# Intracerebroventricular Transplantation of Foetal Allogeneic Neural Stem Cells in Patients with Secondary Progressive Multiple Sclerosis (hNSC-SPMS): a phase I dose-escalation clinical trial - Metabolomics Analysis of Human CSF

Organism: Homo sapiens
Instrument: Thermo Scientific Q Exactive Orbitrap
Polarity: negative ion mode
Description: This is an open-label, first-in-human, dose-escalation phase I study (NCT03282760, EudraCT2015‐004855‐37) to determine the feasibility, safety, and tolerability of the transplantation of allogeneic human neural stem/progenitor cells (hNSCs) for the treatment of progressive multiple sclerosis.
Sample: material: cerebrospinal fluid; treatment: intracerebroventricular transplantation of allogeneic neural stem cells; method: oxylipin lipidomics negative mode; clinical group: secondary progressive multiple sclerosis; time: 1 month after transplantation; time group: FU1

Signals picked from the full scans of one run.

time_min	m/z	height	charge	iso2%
0.74	115.9193	1.2e5	-	-
0.74	125.0343	9.8e4	-	-
0.74	395.0959	7.7e4	-	-
0.75	207.0503	1.7e5	-	-
0.75	215.3608	1.5e5	-	-
0.75	214.7016	1.3e5	-	-
0.75	789.4676	1.1e5	-	-
0.75	791.4645	8.1e4	-	-
0.75	154.8974	1.7e5	-	-
0.75	156.8943	1.2e5	-	-
0.75	274.9884	1.0e5	-	-
0.75	244.8091	9.7e4	-	-
0.75	201.0340	7.8e4	-	-
0.75	787.4697	7.6e4	-	-
0.75	503.6311	6.5e4	-	-
0.76	242.9786	6.8e4	-	-
0.76	189.0343	5.6e4	-	-
0.76	241.0117	1.8e5	-	-
0.76	166.8334	1.1e5	-	-
0.76	227.9992	7.0e4	-	-
0.76	566.7781	6.7e4	-	-
0.76	243.9310	4.2e4	-	-
0.77	339.8975	2.6e5	-	-
0.77	341.8945	2.5e5	-	-
0.77	170.8322	2.4e5	-	-
0.77	168.8352	1.4e5	-	-
0.77	267.9443	1.1e5	-	-
0.77	172.8291	1.0e5	-	-
0.77	343.8915	7.0e4	-	-
0.78	253.8427	2.9e5	-	-
0.78	255.8397	2.9e5	-	-
0.78	257.8190	2.3e5	-	-
0.78	255.8220	2.3e5	-	-
0.78	219.8449	1.1e5	-	-
0.78	180.0657	1.0e5	-	-
0.78	257.8367	9.0e4	-	-
0.78	219.8625	8.9e4	-	-
0.78	259.8161	6.8e4	-	-
0.78	302.7678	6.3e4	-	-
0.78	398.6947	5.6e4	-	-
0.78	228.9521	5.2e4	-	-
0.78	177.8590	5.0e4	-	-
0.78	309.1022	4.9e4	-	-
0.78	502.0881	4.3e4	-	-
0.78	274.1045	4.1e4	-	-
0.78	209.0296	3.8e4	-	-
0.78	262.7839	3.1e5	-	-
0.78	264.7809	1.9e5	-	-
0.78	232.9880	1.3e5	-	-
0.78	248.8033	1.1e5	-	-
0.78	320.7425	1.0e5	-	-
0.78	322.7396	9.3e4	-	-
0.78	564.7811	8.4e4	-	-
0.78	168.8313	8.4e4	-	-
0.78	259.0224	7.1e4	-	-
0.78	168.0234	7.1e4	-	-
0.78	318.7452	6.8e4	-	-
0.78	556.5708	6.8e4	-	-
0.78	496.6151	6.4e4	-	-
0.78	438.6566	5.8e4	-	-
0.78	362.7237	5.6e4	-	-
0.78	364.7206	5.6e4	-	-
0.78	308.7594	5.5e4	-	-
0.78	267.0731	5.4e4	-	-
0.78	552.5770	5.4e4	-	-
0.78	378.7010	5.4e4	-	-
0.78	178.8579	5.3e4	-	-
0.78	308.9057	5.1e4	-	-
0.78	420.6825	4.4e4	-	-
0.78	226.8158	4.1e4	-	-
0.78	478.6407	4.0e4	-	-
0.78	183.0151	3.2e4	-	-
0.79	250.9542	2.0e5	-	-
0.79	260.7868	1.7e5	-	-
0.79	148.8627	1.7e5	-	-
0.79	304.7650	1.4e5	-	-
0.79	306.7622	1.2e5	-	-
0.79	154.8677	1.0e5	-	-
0.79	584.7324	8.6e4	-	-
0.79	554.5734	7.7e4	-	-
0.79	355.8925	7.3e4	-	-
0.79	159.8441	6.4e4	-	-
0.79	146.0447	6.4e4	-	-
0.79	422.6795	6.3e4	-	-
0.79	132.8989	6.2e4	-	-
0.79	340.7363	5.9e4	-	-
0.79	672.4886	5.6e4	-	-
0.79	380.6981	5.6e4	-	-
0.79	612.5322	5.4e4	-	-
0.79	212.0202	5.4e4	-	-
0.79	366.8642	5.3e4	-	-
0.79	614.5297	5.2e4	-	-
0.79	204.8247	5.0e4	-	-
0.79	250.9471	5.0e4	-	-
0.79	346.7275	4.8e4	-	-
0.79	224.9791	4.7e4	-	-
0.79	581.6700	4.1e4	-	-
0.79	167.8333	2.7e5	-	-
0.79	176.8356	2.6e5	-	-
0.79	117.9273	2.1e5	-	-
0.79	135.8936	1.5e5	-	-
0.79	157.8619	1.5e5	-	-
0.79	173.8418	1.1e5	-	-
0.79	180.8587	8.6e4	-	-
0.79	436.6598	7.9e4	-	-
0.79	290.0881	7.1e4	-	-
0.79	114.9327	7.1e4	-	-
0.79	266.7783	7.0e4	-	-
0.79	524.7764	6.8e4	-	-
0.79	175.8387	6.4e4	-	-
0.79	644.6881	6.3e4	-	-
0.79	118.9256	6.0e4	-	-
0.79	528.7702	5.4e4	-	-
0.79	310.9027	5.4e4	-	-
0.79	224.9955	5.3e4	-	-
0.79	470.8118	4.9e4	-	-
0.79	137.8905	4.5e4	-	-
0.79	211.0007	3.9e4	-	-
0.80	198.0971	1.6e5	-	-
0.80	196.0958	1.3e5	-	-
0.80	526.7734	1.2e5	-	-
0.80	147.9372	1.1e5	-	-
0.80	468.8147	1.0e5	-	-
0.80	525.7079	8.3e4	-	-
0.80	200.0997	7.6e4	-	-
0.80	527.7049	6.2e4	-	-
0.80	642.6910	5.9e4	-	-
0.80	583.6666	5.0e4	-	-
0.80	223.9174	4.3e4	-	-
0.80	494.6180	4.1e4	-	-
0.80	587.6613	3.9e4	-	-
0.80	338.7146	3.8e4	-	-
0.80	197.5161	1.6e5	-	-
0.80	195.5236	1.3e5	-	-
0.80	466.8177	8.4e4	-	-
0.80	199.5089	7.7e4	-	-
0.80	252.9513	7.4e4	-	-
0.80	297.9184	7.3e4	-	-
0.80	455.7808	6.7e4	-	-
0.80	523.7111	5.8e4	-	-
0.80	467.7497	5.3e4	-	-
0.80	330.8012	3.2e4	-	-
0.81	171.0056	1.2e5	-	-
0.81	277.9125	8.6e4	-	-
0.81	182.9064	8.4e4	-	-
0.81	388.8744	7.4e4	-	-
0.81	586.7293	7.2e4	-	-
0.81	366.0572	6.2e4	-	-
0.81	397.8220	6.2e4	-	-
0.81	465.7525	5.6e4	-	-
0.81	375.8140	5.3e4	-	-
0.81	216.8551	4.5e4	-	-
0.81	236.8657	3.9e4	-	-
0.81	168.8489	3.6e4	-	-
0.81	177.8438	3.1e5	-	-
0.81	351.8612	2.0e5	-	-
0.81	217.8654	1.1e5	-	-
0.81	395.8250	8.7e4	-	-
0.81	253.8604	8.6e4	-	-
0.81	251.8633	7.9e4	-	-
0.81	292.8275	6.5e4	-	-
0.81	294.8242	6.2e4	-	-
0.81	154.9176	6.2e4	-	-
0.81	200.0977	6.1e4	-	-
0.81	352.7831	5.5e4	-	-
0.81	156.9244	3.2e4	-	-
0.81	409.7909	3.2e4	-	-
0.81	261.8918	3.0e4	-	-
0.82	353.8582	1.9e5	-	-
0.82	163.8458	1.5e5	-	-
0.82	166.8350	1.3e5	-	-
0.82	315.8587	1.2e5	-	-
0.82	209.8332	1.2e5	-	-
0.82	237.9150	8.7e4	-	-
0.82	319.8785	6.9e4	-	-
0.82	352.8978	5.6e4	-	-
0.82	453.7839	5.3e4	-	-
0.82	355.8552	5.1e4	-	-
0.82	359.8487	4.9e4	-	-
0.82	313.8892	4.6e4	-	-
0.82	140.0108	4.2e4	-	-
0.82	350.7861	3.9e4	-	-
0.82	149.9343	3.8e4	-	-
0.82	419.8042	3.6e4	-	-
0.82	186.9772	3.4e4	-	-
0.82	417.8070	3.3e4	-	-
0.82	191.9275	3.0e4	-	-
0.83	161.8488	1.4e5	-	-
0.83	129.8660	1.2e5	-	-
0.83	159.8776	8.3e4	-	-
0.83	317.8557	8.2e4	-	-
0.83	337.8666	6.9e4	-	-
0.83	141.8669	6.4e4	-	-
0.83	234.8687	5.6e4	-	-
0.83	373.8172	5.2e4	-	-
0.83	184.9035	4.7e4	-	-
0.83	339.8633	4.7e4	-	-
0.83	169.8330	4.6e4	-	-
0.83	293.8768	4.0e4	-	-
0.83	142.8748	4.0e4	-	-
0.83	107.9057	3.1e4	-	-
0.83	171.8306	3.0e4	-	-
0.83	295.8736	2.7e4	-	-
0.83	158.8921	2.3e4	-	-
0.83	181.8381	9.9e4	-	-
0.83	212.8862	4.0e4	-	-
0.83	730.1789	2.1e4	-	-
0.84	275.9574	1.0e5	-	-
0.84	161.8747	6.1e4	-	-
0.84	224.0314	5.1e4	-	-
0.84	241.7930	3.4e4	-	-
0.84	621.9580	3.1e4	-	-
0.84	697.9740	2.9e4	-	-
0.84	198.8888	2.7e4	-	-
0.84	361.8458	2.7e4	-	-
0.85	123.8766	6.0e4	-	-
0.85	218.8737	4.5e4	-	-
0.85	288.8586	4.2e4	-	-
0.85	220.8709	4.1e4	-	-
0.85	286.8615	3.9e4	-	-
0.85	228.9027	3.5e4	-	-
0.85	128.8768	3.5e4	-	-
0.85	100.9979	3.3e4	-	-
0.85	296.8902	2.9e4	-	-
0.85	148.9487	2.5e4	-	-
0.85	189.8699	2.2e4	-	-
0.85	695.9768	2.1e4	-	-
0.85	126.8797	5.2e4	-	-
0.85	585.9811	4.1e4	-	-
0.85	587.9785	3.2e4	-	-
0.85	187.8730	3.1e4	-	-
0.85	623.9550	3.1e4	-	-
0.85	221.8341	2.8e4	-	-
0.85	170.8700	2.5e4	-	-
0.86	132.9662	9.7e4	-	-
0.86	159.8591	6.1e4	-	-
0.86	199.8729	4.5e4	-	-
0.86	267.9289	3.2e4	-	-
0.86	201.8699	2.6e4	-	-
0.87	103.9189	1.4e5	-	-
0.87	187.0217	1.4e5	-	-
0.87	187.9772	1.3e5	-	-
0.87	133.0494	1.2e5	-	-
0.87	479.9227	8.1e4	-	-
0.87	405.0288	5.0e4	-	-
0.88	122.8930	3.1e5	-	-
0.88	333.9633	3.0e5	-	-
0.88	325.0656	3.0e5	-	-
0.88	365.1357	2.8e5	-	-
0.88	151.0252	2.8e5	-	-
0.88	129.0182	2.8e5	-	-
0.88	132.8668	2.5e5	-	-
0.88	199.9408	2.5e5	-	-
0.88	242.0670	2.5e5	-	-
0.88	215.8862	2.4e5	-	-
0.88	173.0085	2.3e5	-	-
0.88	260.0778	2.1e5	-	-
0.88	185.9934	2.0e5	-	-
0.88	130.0499	2.0e5	-	-
0.88	240.0492	2.0e5	-	-
0.88	119.0337	1.9e5	-	-
0.88	180.0659	1.9e5	-	-
0.88	375.0261	1.5e5	-	-
0.88	243.0622	1.5e5	-	-
0.88	203.0138	1.5e5	-	-
0.88	123.9009	1.4e5	-	-
0.88	551.1483	1.4e5	1	-
0.88	134.8641	1.4e5	-	-
0.88	282.0598	1.4e5	-	-
0.88	160.0607	1.4e5	-	-
0.88	202.0719	1.3e5	-	-
0.88	261.0414	1.3e5	-	-
0.88	243.9681	1.3e5	-	-
0.88	313.0525	1.2e5	-	-
0.88	276.0856	1.2e5	-	-
0.88	245.9832	1.2e5	-	-
0.88	279.0393	1.2e5	-	-
0.88	171.9461	1.1e5	-	-
0.88	457.9407	1.1e5	-	-
0.88	267.0737	1.1e5	-	-
0.88	218.1033	1.1e5	-	-
0.88	325.0157	1.0e5	-	-
0.88	213.0014	9.7e4	-	-
0.88	232.9757	9.6e4	-	-
0.88	205.0349	9.6e4	-	-
0.88	124.8900	9.4e4	-	-
0.88	289.9736	9.1e4	-	-
0.88	235.9735	8.5e4	-	-
0.88	257.0759	8.3e4	-	-
0.88	208.9829	8.1e4	-	-
0.88	315.0964	8.1e4	-	-
0.88	180.9167	7.9e4	-	-
0.88	303.0338	7.8e4	-	-
0.88	187.9905	7.6e4	-	-
0.88	381.0396	7.3e4	-	-
0.88	467.9587	7.3e4	-	-
0.88	293.0550	7.1e4	-	-
0.88	263.0088	7.1e4	-	-
0.88	466.9691	7.1e4	-	-
0.88	383.0244	7.0e4	-	-
0.88	252.9798	6.8e4	-	-
0.88	136.8622	6.7e4	-	-
0.88	144.0657	6.6e4	-	-
0.88	440.0595	6.5e4	-	-
0.88	173.9618	6.3e4	-	-
0.88	435.9584	6.2e4	-	-
0.88	432.9847	6.1e4	-	-
0.88	142.0500	5.9e4	-	-
0.88	114.9351	5.6e4	-	-
0.88	432.1261	5.4e4	-	-
0.88	117.0179	5.2e4	-	-
0.88	155.9506	4.8e4	-	-
0.88	405.0054	4.8e4	-	-
0.88	311.9554	4.7e4	-	-
0.88	353.9501	4.3e4	-	-
0.88	382.9744	4.2e4	-	-
0.88	134.0461	4.0e4	-	-
0.88	116.0341	4.0e4	-	-
0.88	143.9505	3.9e4	-	-
0.88	142.9976	3.9e4	-	-
0.88	166.9485	3.7e4	-	-
0.88	427.0107	3.5e4	-	-
0.88	125.8979	3.5e4	-	-
0.88	302.0518	3.2e4	-	-
0.88	187.0719	3.1e4	-	-
0.88	178.9197	3.0e5	-	-
0.88	413.9039	2.2e5	-	-
0.88	130.0863	1.9e5	-	-
0.88	258.9968	1.3e5	-	-
0.88	222.0301	1.1e5	-	-
0.88	137.0347	1.1e5	-	-
0.88	371.0106	1.1e5	-	-
0.88	139.0503	1.1e5	-	-
0.88	316.9557	1.0e5	-	-
0.88	154.0613	1.0e5	-	-
0.88	326.9841	9.1e4	-	-
0.88	269.9421	9.1e4	-	-
0.88	322.8562	8.9e4	-	-
0.88	292.9429	8.9e4	-	-
0.88	204.9412	8.3e4	-	-
0.88	111.0188	8.1e4	-	-
0.88	335.9608	7.1e4	-	-
0.88	318.9529	6.8e4	-	-
0.88	217.8836	6.5e4	-	-
0.88	415.9007	6.4e4	-	-
0.88	227.9047	5.9e4	-	-
0.88	264.8975	5.8e4	-	-
0.88	269.0880	5.5e4	-	-
0.88	247.0438	5.3e4	-	-
0.88	110.0235	4.9e4	-	-
0.88	269.0260	4.8e4	-	-
0.88	374.9146	4.8e4	-	-
0.88	271.9398	4.7e4	-	-
0.88	347.9787	4.7e4	-	-
0.88	138.0299	4.6e4	-	-
0.88	257.9001	4.6e4	-	-
0.88	237.0020	4.2e4	-	-
0.88	286.9346	4.1e4	-	-
0.88	148.9668	3.6e4	-	-
0.88	199.0221	3.2e4	-	-
0.88	144.9664	3.0e4	-	-
0.89	160.9979	3.1e5	-	-
0.89	136.0506	2.3e5	-	-
0.89	181.9180	1.8e5	-	-
0.89	125.0345	1.7e5	-	-
0.89	162.9950	9.9e4	-	-
0.89	232.0590	9.8e4	-	-
0.89	166.0614	9.6e4	-	-
0.89	180.9202	8.6e4	-	-
0.89	177.0220	8.5e4	-	-
0.89	152.0457	8.3e4	-	-
0.89	471.8627	7.6e4	-	-
0.89	369.9608	7.4e4	-	-
0.89	320.8592	7.4e4	-	-
0.89	180.0772	7.2e4	-	-
0.89	198.9243	6.7e4	-	-
0.89	183.9151	6.4e4	-	-
0.89	384.9427	6.2e4	-	-
0.89	207.9226	6.0e4	-	-
0.89	423.9329	6.0e4	-	-
0.89	206.9383	5.6e4	-	-
0.89	262.9005	5.3e4	-	-
0.89	473.8595	5.3e4	-	-
0.89	330.8883	5.2e4	-	-
0.89	272.9294	5.1e4	-	-
0.89	192.9354	4.8e4	-	-
0.89	376.9114	4.7e4	-	-
0.89	250.9755	4.6e4	-	-
0.89	394.9715	4.5e4	-	-
0.89	121.8963	4.4e4	-	-
0.89	332.8851	4.3e4	-	-
0.89	120.8984	4.3e4	-	-
0.89	217.8950	4.3e4	-	-
0.89	324.8534	4.0e4	-	-
0.89	182.9463	3.9e4	-	-
0.89	182.9162	3.9e4	-	-
0.89	190.0617	3.8e4	-	-
0.89	510.8520	3.5e4	-	-
0.89	217.0725	3.1e4	-	-
0.90	229.0691	1.3e5	-	-
